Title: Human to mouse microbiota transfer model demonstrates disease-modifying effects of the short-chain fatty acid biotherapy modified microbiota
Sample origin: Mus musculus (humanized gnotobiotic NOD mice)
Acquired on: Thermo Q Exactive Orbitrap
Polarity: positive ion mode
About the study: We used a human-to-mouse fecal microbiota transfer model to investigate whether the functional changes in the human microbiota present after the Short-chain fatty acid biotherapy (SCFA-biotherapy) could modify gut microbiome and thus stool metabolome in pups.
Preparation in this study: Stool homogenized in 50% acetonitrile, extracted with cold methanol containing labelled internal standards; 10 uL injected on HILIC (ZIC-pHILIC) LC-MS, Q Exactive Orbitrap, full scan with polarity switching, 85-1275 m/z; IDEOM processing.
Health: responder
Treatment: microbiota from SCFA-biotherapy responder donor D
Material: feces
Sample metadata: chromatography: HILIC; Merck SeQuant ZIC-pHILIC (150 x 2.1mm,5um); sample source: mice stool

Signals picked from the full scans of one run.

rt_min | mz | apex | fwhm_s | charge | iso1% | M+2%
3.21 | 490.427 | 1.7e7 | 19 | 1 | 34 | 7
3.21 | 608.468 | 6.0e6 | 18 | 1 | 48 | -
3.21 | 569.479 | 5.4e6 | 27 | 1 | 43 | 11
3.22 | 634.542 | 1.8e7 | 21 | 1 | 44 | -
3.22 | 680.476 | 7.0e6 | 14 | 1 | 52 | 12
3.24 | 636.557 | 1.0e7 | 23 | 1 | 49 | 21
3.27 | 429.373 | 9.8e6 | 25 | 1 | 33 | 8
3.38 | 372.311 | 8.5e7 | 33 | 1 | 23 | -
3.38 | 355.285 | 4.0e7 | 33 | 1 | 22 | -
3.38 | 420.312 | 3.3e7 | 51 | 1 | 31 | -
3.38 | 495.309 | 8.9e6 | 32 | 1 | 30 | -
3.38 | 734.576 | 6.7e6 | 24 | - | - | -
3.38 | 374.327 | 6.3e6 | 24 | 1 | 25 | -
3.38 | 535.272 | 6.2e6 | 44 | - | - | -
3.38 | 403.285 | 5.6e6 | 34 | 1 | 30 | -
3.39 | 337.274 | 9.8e6 | 33 | 1 | 23 | -
3.44 | 299.259 | 2.7e7 | 33 | 1 | 23 | -
3.44 | 327.233 | 6.6e6 | 22 | 1 | 20 | -
3.47 | 316.285 | 2.3e7 | 26 | 1 | 24 | -
3.47 | 314.269 | 1.2e7 | 25 | - | - | -
3.48 | 217.159 | 2.9e7 | 23 | 1 | 19 | -
3.48 | 370.296 | 1.4e7 | 77 | 1 | 24 | -
3.48 | 263.237 | 1.2e7 | 44 | 1 | 22 | -
3.48 | 318.301 | 1.0e7 | 24 | - | - | -
3.53 | 281.248 | 1.2e7 | 38 | 1 | 25 | -
3.54 | 283.264 | 1.2e7 | 24 | - | - | -
3.54 | 293.212 | 7.9e6 | 35 | 1 | 24 | -
3.54 | 488.276 | 7.5e6 | 25 | - | - | -
3.54 | 393.286 | 5.3e6 | 74 | - | - | -
3.56 | 277.217 | 1.5e7 | 28 | 1 | 23 | -
3.56 | 219.175 | 6.3e6 | 24 | - | - | -
3.57 | 295.227 | 2.3e7 | 30 | - | - | -
3.60 | 235.170 | 2.2e7 | 22 | 1 | 17 | -
3.60 | 324.290 | 1.4e7 | 73 | - | - | -
3.60 | 351.253 | 7.6e6 | 58 | 1 | 25 | -
3.60 | 378.174 | 6.7e6 | 16 | 1 | 28 | -
3.62 | 279.232 | 3.7e7 | 35 | 1 | 19 | -
3.62 | 353.269 | 2.2e7 | 71 | - | - | -
3.62 | 215.144 | 1.3e7 | 17 | 1 | 18 | -
3.62 | 330.265 | 8.8e6 | 22 | - | - | -
3.62 | 398.200 | 6.4e6 | 17 | - | - | -
3.63 | 279.159 | 3.4e7 | 76 | 1 | 17 | 2
3.63 | 413.211 | 5.7e6 | 20 | 1 | 19 | 65
3.66 | 364.158 | 5.9e6 | 15 | 1 | 27 | -
3.66 | 300.290 | 5.8e6 | 60 | - | - | -
3.68 | 490.292 | 2.8e7 | 24 | - | - | -
3.68 | 149.024 | 1.6e7 | 76 | 1 | 10 | -
3.68 | 332.280 | 1.3e7 | 18 | 1 | 23 | -
3.69 | 315.254 | 5.5e7 | 19 | 1 | 20 | -
3.69 | 297.243 | 4.5e7 | 33 | 1 | 23 | -
3.71 | 233.154 | 1.2e7 | 29 | 1 | 19 | -
3.74 | 396.185 | 1.2e7 | 19 | - | - | -
3.75 | 432.239 | 8.9e6 | 73 | - | - | -
3.75 | 491.296 | 8.1e6 | 24 | - | - | -
3.80 | 406.296 | 6.1e6 | 27 | 1 | 33 | -
3.81 | 317.270 | 1.1e7 | 19 | - | - | -
3.92 | 568.342 | 5.4e6 | 47 | - | - | -
3.93 | 489.311 | 5.5e6 | 33 | - | - | -
3.95 | 524.372 | 7.9e6 | 55 | 1 | 33 | 11
3.96 | 207.160 | 4.6e7 | 20 | 1 | 12 | -
3.96 | 224.186 | 2.5e7 | 19 | 1 | 12 | -
3.96 | 408.312 | 1.4e7 | 44 | 1 | 33 | -
3.98 | 522.356 | 1.0e7 | 55 | 1 | 42 | -
3.99 | 288.290 | 5.9e6 | 54 | - | - | -
4.01 | 397.180 | 9.8e6 | 44 | 1 | 22 | -
4.01 | 391.286 | 6.3e6 | 46 | 1 | 27 | -
4.11 | 520.340 | 1.7e7 | 52 | 1 | 30 | -
4.11 | 229.144 | 5.8e6 | 48 | 1 | 13 | -
4.13 | 496.341 | 2.6e7 | 51 | - | - | -
4.13 | 455.298 | 6.1e6 | 47 | 1 | 25 | -
4.19 | 454.294 | 2.7e7 | 48 | - | - | -
4.19 | 497.345 | 8.0e6 | 48 | 1 | 24 | -
4.22 | 440.278 | 4.0e7 | 42 | - | - | -
4.26 | 411.330 | 6.1e6 | 33 | - | - | -
4.31 | 651.361 | 1.2e7 | 34 | - | - | -
4.31 | 441.281 | 8.3e6 | 41 | - | - | -
4.35 | 426.263 | 8.1e6 | 34 | 1 | 25 | -
4.42 | 410.327 | 1.8e7 | 33 | - | - | -
4.42 | 596.353 | 9.0e6 | 28 | - | - | -
4.42 | 457.369 | 6.1e6 | 51 | - | - | -
4.46 | 593.334 | 6.6e7 | 28 | - | - | -
4.51 | 594.338 | 2.4e7 | 28 | - | - | -
4.51 | 595.349 | 2.3e7 | 29 | - | - | -
4.51 | 441.373 | 1.1e7 | 65 | - | - | -
4.52 | 591.319 | 3.4e7 | 26 | 1 | 38 | -
4.54 | 456.332 | 7.2e6 | 22 | - | - | -
4.55 | 533.328 | 2.7e7 | 26 | 1 | 29 | -
4.57 | 428.266 | 5.7e6 | 45 | - | - | -
4.63 | 231.171 | 7.5e6 | 8 | - | - | -
4.66 | 400.139 | 6.1e6 | 7 | - | - | -
4.69 | 452.313 | 7.2e6 | 7 | 1 | 23 | -
4.69 | 303.171 | 5.3e6 | 31 | - | - | -
4.70 | 468.308 | 5.8e6 | 5 | 1 | 24 | -
4.81 | 441.373 | 8.0e6 | 7 | - | - | -
4.82 | 245.187 | 2.0e7 | 6 | 1 | 14 | -
4.82 | 424.307 | 5.9e6 | 28 | - | - | -
4.84 | 426.322 | 4.4e7 | 7 | 1 | 26 | 4
4.85 | 362.254 | 1.9e7 | 6 | 1 | 21 | -
4.85 | 291.196 | 6.2e6 | 7 | 1 | 17 | -
4.87 | 639.324 | 1.7e7 | 6 | 1 | 34 | 10
